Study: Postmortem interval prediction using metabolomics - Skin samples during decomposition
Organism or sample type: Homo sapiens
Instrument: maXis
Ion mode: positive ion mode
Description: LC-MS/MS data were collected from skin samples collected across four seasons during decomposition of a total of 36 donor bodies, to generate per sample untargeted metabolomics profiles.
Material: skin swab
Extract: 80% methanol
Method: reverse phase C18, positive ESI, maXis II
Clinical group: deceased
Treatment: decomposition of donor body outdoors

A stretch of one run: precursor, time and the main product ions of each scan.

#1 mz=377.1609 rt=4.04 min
* 105.038;16
* 160.988;31
* 163.076;10
* 164.051;7
* 191.041;8
* 191.065;14
* 197.001;16
* 198.013;8
* 215.022;11
* 243.142;7
* 249.086;8
* 258.101;100
* 259.100;15
* 267.104;10
* 277.084;21
* 295.087;48
* 297.074;7
* 313.025;12
* 313.096;36
* 314.086;12
* 375.186;13
* 377.156;7

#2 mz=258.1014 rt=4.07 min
* 99.057;20
* 105.023;22
* 105.035;35
* 106.015;16
* 107.027;18
* 117.091;14
* 160.991;28
* 162.999;13
* 163.074;100
* 163.148;13
* 164.080;54
* 179.007;33
* 197.008;53
* 198.015;24
* 214.972;15
* 215.018;48
* 216.026;18
* 218.995;13
* 237.029;18
* 239.130;16
* 240.134;59
* 255.060;15

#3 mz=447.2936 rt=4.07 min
* 117.068;6
* 124.089;4
* 149.058;4
* 163.102;5
* 167.068;4
* 173.094;7
* 207.115;4
* 239.122;6
* 245.135;4
* 247.090;5
* 261.108;14
* 262.053;5
* 316.106;4
* 385.224;4
* 389.171;4
* 392.244;4
* 407.167;6
* 413.223;5
* 431.182;5
* 431.252;4
* 432.253;7
* 447.289;100

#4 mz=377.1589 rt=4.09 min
* 105.033;11
* 141.058;4
* 160.993;23
* 163.073;7
* 173.043;5
* 179.000;16
* 191.062;5
* 197.011;8
* 197.089;6
* 198.018;5
* 209.073;5
* 215.020;25
* 258.098;100
* 259.105;8
* 277.072;9
* 289.124;5
* 295.089;33
* 313.096;26
* 314.098;6

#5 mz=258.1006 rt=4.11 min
* 105.035;53
* 117.090;27
* 123.046;15
* 155.028;9
* 160.983;13
* 163.078;49
* 164.081;28
* 173.048;15
* 179.000;43
* 191.039;16
* 191.058;21
* 196.975;12
* 197.010;68
* 197.083;14
* 207.055;9
* 209.061;11
* 214.980;16
* 215.025;100
* 216.024;13
* 239.135;12
* 240.133;59
* 255.069;8

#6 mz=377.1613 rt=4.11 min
* 105.031;6
* 160.990;9
* 179.001;5
* 191.061;5
* 197.008;9
* 197.077;4
* 215.023;15
* 258.101;100
* 259.106;6
* 277.075;4
* 295.054;4
* 295.085;12
* 313.095;10

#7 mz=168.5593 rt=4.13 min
* 105.036;100
* 117.089;25
* 133.076;37
* 144.966;7

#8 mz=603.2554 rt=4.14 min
* 261.111;26
* 262.103;4
* 363.173;6
* 365.134;100
* 366.139;21

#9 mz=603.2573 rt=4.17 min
* 261.108;30
* 262.115;7
* 365.057;6
* 365.135;100
* 365.200;6
* 366.138;22
* 367.126;6

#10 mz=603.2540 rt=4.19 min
* 259.097;14
* 261.106;37
* 262.113;5
* 363.179;4
* 365.133;100
* 366.138;28
* 369.195;5

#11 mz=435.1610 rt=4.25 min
* 129.053;1
* 133.105;1
* 175.109;1
* 233.073;1
* 235.126;3
* 236.107;1
* 249.138;1
* 261.110;1
* 279.132;1
* 283.177;1
* 295.156;1
* 317.147;1
* 356.177;1
* 377.124;1
* 377.160;3
* 378.139;1
* 392.128;1
* 415.245;1
* 417.264;1
* 433.218;1
* 433.258;3
* 435.161;100

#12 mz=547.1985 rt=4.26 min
* 133.966;4
* 233.082;20
* 262.122;6
* 337.026;5
* 337.102;100
* 338.108;32
* 339.143;4
* 435.197;4

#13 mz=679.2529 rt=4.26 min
* 95.052;5
* 335.188;4
* 337.105;48
* 338.111;7
* 365.136;100
* 366.139;25

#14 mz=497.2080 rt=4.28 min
* 259.094;83
* 260.100;18
* 261.035;5
* 261.109;100
* 262.119;7
* 377.161;5
* 437.188;6
* 497.208;21

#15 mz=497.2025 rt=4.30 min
* 167.102;4
* 185.118;4
* 258.866;4
* 259.095;24
* 260.097;14
* 261.108;100
* 262.113;15
* 337.108;4
* 377.145;9
* 437.125;5
* 437.188;6
* 463.318;4

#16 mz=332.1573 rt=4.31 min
* 95.080;6
* 149.062;56
* 150.055;6
* 151.101;6
* 172.134;4
* 177.089;100
* 178.048;6
* 178.090;17
* 187.153;6
* 195.104;4
* 218.099;5
* 227.096;4
* 267.201;4
* 268.211;7
* 289.133;6
* 293.151;4
* 295.225;5
* 314.264;5
* 315.070;4
* 316.073;4

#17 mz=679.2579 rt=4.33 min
* 302.101;5
* 337.103;43
* 338.104;10
* 365.041;6
* 365.137;100
* 366.144;23
* 367.145;7
* 471.199;5

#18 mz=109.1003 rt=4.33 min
* 109.076;14
* 109.100;100

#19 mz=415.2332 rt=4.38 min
* 155.134;20
* 175.111;32
* 187.101;19
* 214.150;26
* 227.115;34
* 232.980;23
* 233.058;24
* 233.080;17
* 234.147;25
* 235.130;34
* 246.109;17
* 261.065;18
* 261.110;100
* 262.064;28
* 271.137;29
* 275.159;22
* 287.007;22
* 295.157;22
* 301.179;20
* 337.041;31
* 356.184;19
* 413.168;23

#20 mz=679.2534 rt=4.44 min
* 337.011;5
* 337.046;12
* 337.102;79
* 338.108;12
* 339.100;5
* 365.133;100
* 366.136;24
* 367.099;6

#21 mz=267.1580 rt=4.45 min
* 95.045;100
* 139.078;55
* 141.047;55
* 177.112;48
* 211.063;84
* 221.159;55
* 223.100;75
* 226.967;29
* 235.067;78
* 240.189;75
* 247.243;48
* 249.186;68
* 265.137;91
* 265.185;29

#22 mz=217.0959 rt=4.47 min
* 105.025;11
* 115.066;6
* 119.030;4
* 177.087;13
* 179.004;8
* 197.003;5
* 200.174;7
* 215.023;14
* 217.098;100

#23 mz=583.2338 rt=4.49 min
* 95.051;7
* 179.085;4
* 183.124;4
* 201.126;11
* 241.201;5
* 267.158;11
* 283.135;5
* 305.186;4
* 337.107;5
* 343.089;4
* 345.134;5
* 403.185;6
* 463.128;7
* 463.194;9
* 464.185;5
* 497.113;4
* 523.214;13
* 523.273;3
* 524.222;6
* 580.274;4
* 581.317;4
* 583.236;100

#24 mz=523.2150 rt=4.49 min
* 117.068;9
* 157.102;9
* 195.104;7
* 225.138;7
* 233.077;8
* 236.768;8
* 261.116;13
* 261.143;7
* 283.104;8
* 319.196;8
* 337.175;8
* 350.966;7
* 403.152;7
* 403.174;11
* 413.902;7
* 463.186;28
* 464.200;14
* 507.541;8
* 520.306;7
* 521.279;7
* 521.306;12
* 523.212;100

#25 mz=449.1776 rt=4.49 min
* 111.028;4
* 219.144;6
* 233.073;4
* 233.087;4
* 241.141;6
* 245.133;3
* 271.066;4
* 283.139;3
* 285.162;3
* 289.067;4
* 293.147;4
* 307.131;4
* 319.135;4
* 333.086;15
* 355.185;4
* 378.844;3
* 429.259;4
* 431.294;4
* 447.221;8
* 447.253;7
* 447.281;4
* 449.178;100

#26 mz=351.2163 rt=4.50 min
* 89.054;28
* 89.941;13
* 145.001;28
* 183.093;23
* 196.149;31
* 205.063;28
* 210.114;24
* 231.036;24
* 250.218;28
* 254.130;36
* 281.164;26
* 283.949;29
* 288.141;22
* 289.159;22
* 306.152;33
* 313.198;31
* 330.052;24
* 333.210;14
* 336.200;15
* 349.102;42
* 349.154;52
* 349.203;100

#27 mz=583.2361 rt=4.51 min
* 143.087;5
* 159.107;5
* 167.077;5
* 197.132;4
* 201.139;6
* 202.117;5
* 223.128;5
* 261.122;6
* 267.117;7
* 267.152;13
* 268.151;6
* 283.127;8
* 403.189;4
* 463.184;19
* 464.180;4
* 519.231;4
* 523.154;5
* 523.214;17
* 524.201;5
* 581.274;4
* 581.326;4
* 583.237;100

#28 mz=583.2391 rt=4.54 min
* 143.073;6
* 168.080;4
* 183.113;5
* 201.129;7
* 261.113;5
* 261.136;5
* 267.167;5
* 283.118;7
* 343.159;11
* 344.144;5
* 372.039;6
* 375.952;5
* 403.163;10
* 404.180;5
* 463.111;5
* 463.199;14
* 523.197;17
* 523.231;15
* 524.215;5
* 580.267;4
* 581.300;5
* 583.237;100

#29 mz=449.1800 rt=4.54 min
* 163.060;4
* 163.152;3
* 181.109;5
* 197.018;4
* 227.101;3
* 229.042;4
* 233.118;3
* 241.070;4
* 245.031;3
* 249.143;4
* 257.101;4
* 262.118;8
* 267.086;4
* 275.163;4
* 293.156;3
* 317.149;4
* 329.135;3
* 333.093;10
* 334.093;3
* 447.232;12
* 447.287;4
* 449.174;100

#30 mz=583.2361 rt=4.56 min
* 167.057;7
* 168.093;7
* 201.118;10
* 201.135;8
* 243.129;7
* 245.072;7
* 267.060;7
* 267.159;10
* 337.095;7
* 337.122;8
* 343.161;9
* 345.172;6
* 403.134;7
* 403.180;15
* 463.189;7
* 523.226;12
* 569.349;6
* 580.190;6
* 580.333;14
* 581.077;7
* 581.364;14
* 583.239;100

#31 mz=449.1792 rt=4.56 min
* 105.036;7
* 149.027;20
* 149.059;29
* 167.008;7
* 193.090;10
* 194.087;7
* 203.111;9
* 219.161;7
* 227.122;12
* 229.060;38
* 229.111;8
* 241.147;16
* 249.143;9
* 259.156;18
* 341.110;9
* 411.217;11
* 429.252;38
* 430.221;11
* 433.250;8
* 447.133;9
* 447.247;9
* 449.175;100

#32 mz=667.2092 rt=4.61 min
* 337.107;66
* 338.104;9
* 353.031;6
* 353.098;100
* 354.103;23

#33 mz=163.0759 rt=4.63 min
* 91.057;9
* 105.034;86
* 131.973;6
* 163.073;100

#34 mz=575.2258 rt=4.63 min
* 227.174;4
* 233.076;4
* 261.107;32
* 262.107;10
* 263.124;4
* 337.039;6
* 337.101;100
* 337.167;4
* 338.108;23
* 339.106;5
* 365.071;6
* 365.132;54
* 366.106;7
* 366.137;14

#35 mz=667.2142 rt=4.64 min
* 91.062;6
* 93.059;7
* 95.021;7
* 95.031;6
* 95.055;6
* 97.068;6
* 125.096;6
* 161.095;9
* 292.170;8
* 305.122;7
* 325.183;9
* 333.166;10
* 337.098;54
* 338.076;8
* 338.106;22
* 351.173;9
* 351.234;8
* 353.097;100
* 354.098;35
* 357.146;6
* 365.133;9
* 430.110;6

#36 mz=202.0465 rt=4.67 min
* 87.033;77
* 143.093;52
* 165.091;80
* 170.062;100
* 184.132;77
* 185.142;92

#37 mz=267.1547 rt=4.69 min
* 101.051;17
* 105.024;9
* 109.101;13
* 119.082;5
* 149.062;13
* 191.114;10
* 223.162;2
* 247.134;11
* 249.142;29
* 267.153;100

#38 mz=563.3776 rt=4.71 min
* 117.068;3
* 144.851;3
* 167.072;3
* 233.071;8
* 261.112;3
* 263.099;3
* 325.071;3
* 337.097;9
* 338.107;3
* 345.251;3
* 347.218;3
* 353.007;4
* 353.065;11
* 353.099;28
* 354.108;9
* 363.199;3
* 404.124;3
* 503.313;3
* 505.332;3
* 525.280;3
* 561.351;5
* 563.375;100

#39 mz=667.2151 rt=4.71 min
* 95.049;5
* 209.128;5
* 309.150;4
* 337.104;100
* 337.198;5
* 338.107;11
* 339.130;5
* 353.015;4
* 353.099;74
* 353.224;6
* 354.108;15
* 355.101;4
* 429.178;8
* 489.189;9
* 489.224;9
* 549.234;9
* 609.242;21
* 610.200;4
* 610.261;6

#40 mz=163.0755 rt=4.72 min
* 105.003;4
* 105.034;40
* 119.051;9
* 121.030;11
* 163.078;100

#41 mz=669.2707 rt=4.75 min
* 170.110;7
* 223.123;4
* 227.143;18
* 295.132;4
* 311.133;5
* 325.211;4
* 353.031;4
* 353.088;5
* 355.242;5
* 369.166;8
* 395.216;5
* 429.176;6
* 489.155;4
* 489.220;9
* 490.212;9
* 549.230;17
* 550.196;7
* 550.251;6
* 551.228;4
* 609.242;26
* 610.263;4
* 669.271;100

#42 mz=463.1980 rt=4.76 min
* 177.132;3
* 204.119;2
* 211.089;2
* 227.039;2
* 233.056;2
* 233.077;6
* 249.068;3
* 252.127;2
* 261.107;4
* 263.182;2
* 309.145;2
* 347.067;4
* 347.107;6
* 347.169;3
* 355.280;2
* 443.240;2
* 445.274;2
* 445.298;2
* 461.163;3
* 461.211;3
* 461.261;6
* 463.192;100

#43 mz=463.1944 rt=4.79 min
* 167.070;2
* 169.084;2
* 170.108;2
* 177.094;2
* 221.072;2
* 233.077;6
* 243.091;3
* 244.099;2
* 245.133;2
* 257.112;2
* 283.135;2
* 289.175;2
* 295.217;3
* 337.233;2
* 346.246;2
* 347.109;8
* 348.117;4
* 443.271;2
* 447.001;2
* 461.173;6
* 461.241;6
* 463.196;100

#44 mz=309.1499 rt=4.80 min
* 148.048;17
* 162.068;26
* 169.102;18
* 173.101;12
* 175.078;17
* 185.107;14
* 193.140;21
* 196.093;16
* 203.113;13
* 211.084;21
* 215.018;16
* 234.062;15
* 235.071;15
* 246.172;14
* 249.045;16
* 251.076;14
* 255.103;19
* 269.150;13
* 291.207;25
* 292.172;16
* 307.238;13
* 309.152;100

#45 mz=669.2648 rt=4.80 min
* 123.081;8
* 169.101;5
* 181.111;7
* 227.144;9
* 245.077;5
* 306.145;5
* 325.197;6
* 337.110;17
* 338.102;10
* 355.253;7
* 429.157;7
* 429.190;5
* 489.188;12
* 490.208;5
* 520.292;6
* 549.238;17
* 550.234;11
* 609.248;19
* 610.236;8
* 628.361;5
* 667.312;10
* 669.273;100

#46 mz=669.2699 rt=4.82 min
* 123.039;7
* 145.017;7
* 169.106;8
* 186.141;8
* 227.144;17
* 245.152;8
* 293.169;7
* 325.176;8
* 334.239;8
* 337.103;21
* 338.106;13
* 353.097;9
* 369.168;8
* 425.173;14
* 425.204;8
* 429.113;8
* 489.200;16
* 549.233;13
* 550.235;9
* 609.243;24
* 610.253;14
* 669.270;100

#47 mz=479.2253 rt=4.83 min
* 233.029;9
* 233.079;100
* 234.081;18
* 269.137;16
* 477.258;5

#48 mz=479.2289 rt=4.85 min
* 233.077;100
* 234.084;20
* 269.135;22
* 270.144;5

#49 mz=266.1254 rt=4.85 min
* 95.082;100
* 146.095;38
* 161.135;44
* 163.075;41
* 173.089;9
* 182.029;12
* 184.034;56
* 192.097;28
* 207.030;34
* 219.054;20
* 229.190;29
* 247.214;23
* 248.144;36
* 249.113;27
* 249.150;53

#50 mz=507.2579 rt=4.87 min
* 119.088;5
* 127.114;6
* 135.068;4
* 141.091;10
* 159.106;5
* 173.077;6
* 186.107;5
* 245.131;5
* 261.060;5
* 261.113;100
* 262.086;8
* 262.116;14
* 267.151;8
* 269.119;8
* 270.144;6
* 271.211;6
* 295.214;5
* 328.177;6
* 349.173;5
* 504.264;8
* 505.282;13
* 505.365;10

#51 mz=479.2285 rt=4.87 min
* 85.065;10
* 116.061;15
* 143.107;11
* 166.077;13
* 184.108;9
* 190.105;13
* 233.083;100
* 233.114;10
* 234.057;14
* 234.083;24
* 256.147;9
* 267.081;9
* 267.158;12
* 269.127;15
* 279.193;9
* 405.194;10
* 433.270;9
* 445.282;10
* 454.109;11
* 476.259;10
* 477.188;17
* 477.253;15

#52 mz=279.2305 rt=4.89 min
* 95.085;45
* 98.983;54
* 113.101;25
* 121.092;63
* 127.111;37
* 133.101;49
* 149.066;42
* 163.037;47
* 179.052;30
* 179.106;37
* 195.103;39
* 197.112;49
* 218.101;75
* 233.113;48
* 233.217;37
* 245.068;40
* 247.138;44
* 251.132;43
* 252.090;61
* 261.215;46
* 277.170;100
* 277.210;50

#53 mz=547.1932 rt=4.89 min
* 233.076;10
* 234.072;5
* 337.102;100
* 338.105;18
* 545.320;5
* 545.349;5

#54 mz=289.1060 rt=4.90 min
* 89.058;64
* 129.051;65
* 157.092;62
* 161.136;100
* 163.027;65
* 173.090;16
* 233.194;54
* 243.093;47
* 245.037;89
* 273.115;54
* 283.027;50
* 287.185;55

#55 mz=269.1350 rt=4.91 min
* 81.071;4
* 91.049;7
* 105.032;5
* 109.086;7
* 111.066;3
* 137.095;4
* 164.136;2
* 165.056;5
* 229.221;4
* 242.985;4
* 251.119;3
* 251.169;3
* 251.200;4
* 267.145;8
* 269.136;100

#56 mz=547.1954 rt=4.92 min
* 233.075;11
* 335.091;11
* 336.095;4
* 337.039;8
* 337.107;100
* 337.230;5
* 338.107;19
* 545.354;4

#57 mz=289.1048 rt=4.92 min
* 106.098;5
* 107.073;12
* 129.058;12
* 135.122;12
* 142.959;12
* 151.111;11
* 160.987;16
* 185.139;7
* 191.106;13
* 215.018;9
* 215.092;7
* 216.239;10
* 220.877;10
* 223.188;14
* 229.142;8
* 233.079;14
* 233.199;11
* 235.208;8
* 246.104;11
* 269.207;8
* 287.143;12
* 289.108;100

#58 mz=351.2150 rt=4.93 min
* 96.992;11
* 111.072;10
* 150.058;9
* 153.060;9
* 157.125;8
* 163.085;11
* 198.121;13
* 209.121;9
* 211.048;9
* 215.142;10
* 237.106;8
* 240.072;15
* 259.049;7
* 278.184;9
* 278.789;10
* 291.150;9
* 303.193;8
* 315.216;12
* 333.109;8
* 348.970;7
* 349.192;17
* 351.212;100

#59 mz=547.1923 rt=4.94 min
* 233.080;24
* 234.078;5
* 261.105;4
* 335.085;9
* 336.083;4
* 337.033;5
* 337.106;100
* 338.107;18

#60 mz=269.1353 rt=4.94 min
* 123.082;21
* 125.095;10
* 137.014;10
* 200.068;8
* 248.029;15
* 251.134;8
* 251.203;14
* 252.134;12
* 267.104;9
* 267.161;14
* 269.136;100

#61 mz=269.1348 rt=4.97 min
* 107.084;6
* 132.066;8
* 161.050;11
* 172.066;8
* 173.131;12
* 183.141;11
* 205.171;7
* 211.168;6
* 213.112;8
* 214.068;5
* 215.089;12
* 218.068;6
* 223.176;14
* 231.203;5
* 233.064;10
* 250.134;5
* 251.157;9
* 263.078;15
* 265.064;11
* 267.122;9
* 267.158;6
* 269.134;100

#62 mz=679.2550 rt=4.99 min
* 337.103;54
* 338.113;12
* 365.136;100
* 366.137;20

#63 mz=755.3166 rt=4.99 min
* 125.064;4
* 131.077;5
* 167.084;6
* 179.081;4
* 253.156;11
* 282.147;4
* 313.164;5
* 313.185;4
* 395.180;5
* 433.230;4
* 455.201;4
* 456.200;4
* 515.212;7
* 575.260;13
* 576.262;6
* 635.269;26
* 636.266;6
* 695.278;22
* 696.304;6
* 711.936;6
* 753.309;4
* 755.309;100
